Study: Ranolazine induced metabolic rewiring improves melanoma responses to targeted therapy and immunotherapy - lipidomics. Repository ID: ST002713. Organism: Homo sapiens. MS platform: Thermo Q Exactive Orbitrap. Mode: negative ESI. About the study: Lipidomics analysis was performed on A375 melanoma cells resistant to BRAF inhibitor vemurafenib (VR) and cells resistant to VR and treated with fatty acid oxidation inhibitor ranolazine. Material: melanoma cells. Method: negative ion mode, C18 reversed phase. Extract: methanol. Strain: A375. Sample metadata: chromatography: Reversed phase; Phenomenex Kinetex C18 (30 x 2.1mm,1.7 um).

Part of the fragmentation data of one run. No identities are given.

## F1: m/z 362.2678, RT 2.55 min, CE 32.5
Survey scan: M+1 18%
ions = [(62.975,16),(73.011,16),(92.101,31),(255.232,100),(298.344,22),(349.402,22)]

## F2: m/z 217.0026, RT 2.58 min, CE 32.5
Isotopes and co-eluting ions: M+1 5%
ions = [(59.012,100),(61.987,13),(92.098,4),(170.887,8),(174.992,46),(217.002,24)]

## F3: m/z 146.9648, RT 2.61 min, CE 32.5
ions = [(61.987,100)]

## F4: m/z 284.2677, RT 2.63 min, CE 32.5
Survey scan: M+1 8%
ions = [(92.103,8),(183.059,8),(261.209,9),(284.268,100)]

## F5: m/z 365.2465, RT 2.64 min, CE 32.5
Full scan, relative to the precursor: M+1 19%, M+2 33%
ions = [(75.047,86),(222.757,97),(300.775,100)]

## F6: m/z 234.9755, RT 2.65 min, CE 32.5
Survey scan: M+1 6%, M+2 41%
ions = [(59.012,100),(148.938,5),(207.952,4)]

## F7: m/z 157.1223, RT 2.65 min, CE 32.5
ions = [(59.012,12),(97.064,4),(98.938,33),(111.081,3),(113.060,7),(113.096,8),(113.925,99),(114.933,6),(139.075,3),(157.122,100)]

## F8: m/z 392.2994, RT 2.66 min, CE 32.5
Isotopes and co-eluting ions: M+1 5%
ions = [(59.012,100),(60.016,16),(61.017,39),(61.987,42),(92.100,19),(129.040,13),(330.031,15)]

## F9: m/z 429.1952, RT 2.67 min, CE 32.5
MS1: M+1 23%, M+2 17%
ions = [(80.869,5),(91.020,6),(92.099,11),(100.932,28),(115.919,100),(116.927,9),(143.982,6),(172.955,6),(296.753,5),(354.434,6)]

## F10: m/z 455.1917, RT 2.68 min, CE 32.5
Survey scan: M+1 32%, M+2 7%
ions = [(77.089,14),(99.924,76),(115.919,21),(126.929,14),(130.012,15),(338.382,17),(427.940,16),(455.193,100)]

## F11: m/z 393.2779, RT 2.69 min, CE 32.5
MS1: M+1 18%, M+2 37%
ions = [(66.932,92),(127.062,85),(137.884,82),(232.119,100)]

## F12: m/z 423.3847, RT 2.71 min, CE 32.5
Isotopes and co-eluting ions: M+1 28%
ions = [(53.895,7),(105.087,9),(336.225,9),(423.385,100)]

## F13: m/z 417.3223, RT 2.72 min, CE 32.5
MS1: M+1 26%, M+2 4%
ions = [(59.012,100)]

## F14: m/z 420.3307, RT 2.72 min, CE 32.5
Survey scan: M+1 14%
ions = [(59.012,100),(60.016,20),(61.017,22),(61.987,34),(87.871,7),(92.100,15),(149.948,7),(240.292,7)]

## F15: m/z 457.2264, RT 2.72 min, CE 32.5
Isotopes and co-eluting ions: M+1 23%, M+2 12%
ions = [(100.932,28),(115.919,100),(116.927,13),(293.987,6)]

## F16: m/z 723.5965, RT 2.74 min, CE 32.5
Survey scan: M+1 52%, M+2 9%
ions = [(72.888,3),(92.100,13),(283.265,100),(284.267,5),(706.638,4)]

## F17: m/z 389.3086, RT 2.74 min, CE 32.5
ions = [(59.012,100)]

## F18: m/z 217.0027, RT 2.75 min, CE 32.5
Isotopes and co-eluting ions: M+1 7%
ions = [(57.033,4),(59.012,100),(61.987,8),(65.940,3),(92.100,6),(174.992,43),(176.197,3),(199.812,3),(217.002,19)]

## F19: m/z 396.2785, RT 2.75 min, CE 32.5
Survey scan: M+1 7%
ions = [(66.997,74),(77.296,100),(95.802,83),(102.299,87),(151.140,99),(298.232,100)]

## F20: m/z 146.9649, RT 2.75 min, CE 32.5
ions = [(61.987,100)]

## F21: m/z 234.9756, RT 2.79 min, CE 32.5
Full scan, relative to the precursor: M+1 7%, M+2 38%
ions = [(59.012,100),(92.098,5),(92.103,4),(148.938,3),(207.952,7)]

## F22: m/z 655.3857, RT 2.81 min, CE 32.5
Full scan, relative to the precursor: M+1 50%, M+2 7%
ions = [(59.012,100),(92.099,8),(114.899,4),(124.086,4),(193.846,5),(208.228,6),(363.404,5),(488.497,5),(603.705,5)]

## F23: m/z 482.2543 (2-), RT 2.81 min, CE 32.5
ions = [(67.634,18),(78.958,100),(79.948,21),(96.968,36),(99.925,25),(140.218,18),(150.636,26),(152.995,54),(223.163,25),(241.011,72),(283.264,68),(303.233,49),(543.865,24),(725.328,25),(869.451,27)]

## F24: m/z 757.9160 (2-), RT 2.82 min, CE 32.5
ions = [(113.023,57),(139.760,50),(161.580,38),(186.642,47),(196.432,36),(239.833,37),(290.088,100),(307.266,39),(539.873,38),(633.174,43),(650.727,39),(673.237,55),(1167.779,46)]

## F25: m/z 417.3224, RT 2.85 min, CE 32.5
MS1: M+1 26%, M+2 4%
ions = [(59.012,100)]

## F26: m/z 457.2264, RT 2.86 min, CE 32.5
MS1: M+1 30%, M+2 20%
ions = [(59.012,7),(100.932,23),(115.919,100),(116.927,9),(162.113,5),(172.953,8),(296.855,5),(355.961,6),(370.104,6)]

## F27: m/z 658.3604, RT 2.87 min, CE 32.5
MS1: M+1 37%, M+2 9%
ions = [(59.012,9),(61.987,100),(141.052,3),(330.043,4)]

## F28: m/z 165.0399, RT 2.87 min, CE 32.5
ions = [(74.989,6),(83.024,4),(121.028,5),(149.008,100),(165.040,21)]

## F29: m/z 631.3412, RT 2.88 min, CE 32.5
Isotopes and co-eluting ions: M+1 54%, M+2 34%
ions = [(50.989,73),(53.149,82),(53.749,77),(53.994,79),(54.691,93),(61.619,80),(114.809,97),(135.447,97),(343.510,100),(607.887,96)]

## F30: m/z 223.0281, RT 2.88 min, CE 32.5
ions = [(61.987,5),(74.946,4),(87.055,4),(223.028,100)]

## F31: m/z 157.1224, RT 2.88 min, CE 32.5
ions = [(57.033,3),(59.012,9),(97.065,4),(98.938,29),(113.060,6),(113.096,6),(113.925,94),(114.933,6),(139.075,3),(157.122,100)]

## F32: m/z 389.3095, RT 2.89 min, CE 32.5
ions = [(59.012,100)]

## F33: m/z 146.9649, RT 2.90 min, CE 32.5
ions = [(61.987,100),(92.101,4)]

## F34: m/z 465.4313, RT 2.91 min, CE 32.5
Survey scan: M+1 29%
ions = [(59.012,11),(61.987,14),(102.010,12),(179.816,11),(369.760,10),(465.432,100)]

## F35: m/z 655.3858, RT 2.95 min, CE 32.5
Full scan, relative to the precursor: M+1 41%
ions = [(59.012,100)]

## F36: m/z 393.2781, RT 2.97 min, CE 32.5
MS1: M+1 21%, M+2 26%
ions = [(92.097,69),(92.102,100),(107.875,35),(123.147,38)]

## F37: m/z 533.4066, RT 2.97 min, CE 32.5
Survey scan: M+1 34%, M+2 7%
ions = [(59.012,100),(93.037,12),(144.830,15),(219.087,15),(299.940,13),(355.666,16),(365.704,15),(457.353,19),(473.381,60)]

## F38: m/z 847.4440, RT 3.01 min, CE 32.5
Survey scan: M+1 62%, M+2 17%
ions = [(78.958,100),(92.097,36),(92.102,75),(115.920,50),(116.927,40),(144.927,29),(161.963,29),(166.039,33),(179.891,59),(236.926,33),(247.881,33),(255.234,53),(281.248,65),(287.996,38),(308.321,34),(343.750,35),(756.403,54),(847.443,73)]

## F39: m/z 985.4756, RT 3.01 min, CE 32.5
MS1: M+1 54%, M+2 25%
ions = [(78.958,100),(137.164,65),(155.994,59),(178.882,97),(179.891,97),(362.204,68),(368.274,83),(699.724,70),(904.405,72),(967.470,75)]

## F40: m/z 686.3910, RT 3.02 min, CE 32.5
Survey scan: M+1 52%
ions = [(51.260,4),(59.012,16),(61.987,100),(68.270,4),(69.846,4),(72.404,4),(140.615,5)]

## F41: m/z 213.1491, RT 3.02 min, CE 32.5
ions = [(57.033,7),(69.068,5),(83.049,8),(88.036,6),(92.102,23),(93.941,6),(187.900,6),(213.149,100)]

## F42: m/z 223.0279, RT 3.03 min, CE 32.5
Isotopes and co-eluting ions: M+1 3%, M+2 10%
ions = [(64.008,3),(74.989,5),(92.103,9),(179.191,4),(223.028,100)]

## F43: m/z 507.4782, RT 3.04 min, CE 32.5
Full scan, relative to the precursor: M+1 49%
ions = [(67.007,6),(185.179,6),(501.034,6),(507.478,100)]

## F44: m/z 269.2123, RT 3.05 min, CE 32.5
ions = [(52.080,9),(59.012,16),(76.099,11),(92.102,13),(118.081,12),(118.091,11),(130.107,10),(147.808,11),(164.012,11),(269.214,100)]

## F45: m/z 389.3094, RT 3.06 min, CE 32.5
ions = [(59.012,100),(92.102,12)]

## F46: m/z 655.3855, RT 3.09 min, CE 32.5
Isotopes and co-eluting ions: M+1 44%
ions = [(56.967,8),(59.012,100),(92.100,40),(336.326,9)]

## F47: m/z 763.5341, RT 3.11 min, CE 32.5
ions = [(59.012,8),(61.987,4),(78.958,100),(80.962,6),(99.888,4),(120.076,4),(126.144,4),(168.042,71),(169.046,19),(227.200,7),(236.109,5),(253.218,11),(283.265,5),(284.268,6),(688.549,13),(689.552,60)]

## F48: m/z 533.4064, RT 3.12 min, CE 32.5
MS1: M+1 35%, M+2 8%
ions = [(51.987,5),(59.012,100),(92.096,7),(92.101,24),(129.990,6),(201.174,6),(219.088,10),(314.082,6),(387.278,15),(457.353,7),(466.910,6),(473.385,47)]

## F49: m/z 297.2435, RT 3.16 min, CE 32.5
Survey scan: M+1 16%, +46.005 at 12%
ions = [(92.100,28),(297.244,100)]

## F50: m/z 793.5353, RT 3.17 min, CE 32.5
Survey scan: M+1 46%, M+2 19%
ions = [(61.987,100),(92.101,7),(161.101,7),(253.217,19),(254.220,16),(255.232,26),(256.236,21),(257.240,9),(266.007,7),(281.248,8),(573.476,7),(691.375,7),(707.904,7)]

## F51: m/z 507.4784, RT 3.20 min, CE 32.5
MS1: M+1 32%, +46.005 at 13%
ions = [(61.584,8),(72.805,9),(74.492,8),(81.626,8),(92.100,15),(119.314,10),(270.123,10),(507.478,100)]

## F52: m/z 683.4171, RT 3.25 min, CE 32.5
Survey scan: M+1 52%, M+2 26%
ions = [(59.012,100),(92.099,83),(92.105,34),(146.863,20),(396.024,21),(471.725,25)]

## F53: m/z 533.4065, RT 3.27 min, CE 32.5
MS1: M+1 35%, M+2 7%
ions = [(59.012,100),(92.100,24),(95.905,5),(103.938,5),(170.068,5),(219.088,14),(387.276,24),(457.353,15),(473.384,74)]

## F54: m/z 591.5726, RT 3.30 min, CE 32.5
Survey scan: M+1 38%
ions = [(50.963,9),(54.957,10),(88.903,10),(92.100,48),(341.341,9),(591.574,100)]

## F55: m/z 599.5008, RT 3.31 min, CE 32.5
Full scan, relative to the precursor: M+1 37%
ions = [(61.987,100),(92.101,5)]

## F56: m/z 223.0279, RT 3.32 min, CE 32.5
ions = [(74.989,8),(92.098,5),(92.104,4),(105.014,3),(105.869,2),(113.995,2),(135.992,3),(191.131,3),(223.028,100)]

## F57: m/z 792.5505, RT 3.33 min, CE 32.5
ions = [(59.012,9),(78.958,4),(92.101,4),(168.042,3),(227.201,3),(255.233,100),(281.249,4),(283.264,16),(329.249,21),(331.265,3)]

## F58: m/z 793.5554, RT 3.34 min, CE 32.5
ions = [(59.012,17),(61.987,5),(78.958,8),(92.102,8),(140.011,6),(168.042,5),(255.233,100),(255.260,5),(256.236,63),(281.249,4),(282.252,3),(283.265,16),(284.268,9),(329.249,16),(330.252,19),(331.266,5),(332.266,4),(719.544,6)]

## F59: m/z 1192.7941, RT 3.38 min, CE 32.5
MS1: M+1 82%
ions = [(89.023,45),(92.102,100),(101.023,63),(113.023,61),(155.930,35),(360.705,39),(424.039,45),(670.304,51),(808.666,46)]

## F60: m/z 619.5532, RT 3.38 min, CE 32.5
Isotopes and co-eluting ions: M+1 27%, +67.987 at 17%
ions = [(59.946,9),(60.054,10),(83.023,100),(92.099,15),(196.923,11),(217.170,11)]

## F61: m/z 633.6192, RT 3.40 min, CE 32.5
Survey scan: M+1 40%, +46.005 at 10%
ions = [(64.052,11),(74.971,15),(75.092,11),(92.098,19),(92.104,21),(402.898,15),(473.497,15),(519.026,18),(633.621,100)]

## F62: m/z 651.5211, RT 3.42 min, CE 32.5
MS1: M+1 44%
ions = [(59.012,100),(92.101,32),(267.305,6),(303.293,7),(345.330,7),(633.453,9)]

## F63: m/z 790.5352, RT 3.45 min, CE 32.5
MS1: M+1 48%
ions = [(59.012,12),(76.089,14),(78.957,17),(111.927,13),(227.200,21),(238.790,13),(253.217,41),(255.233,100),(281.249,23),(283.265,62),(327.233,27),(329.249,27)]
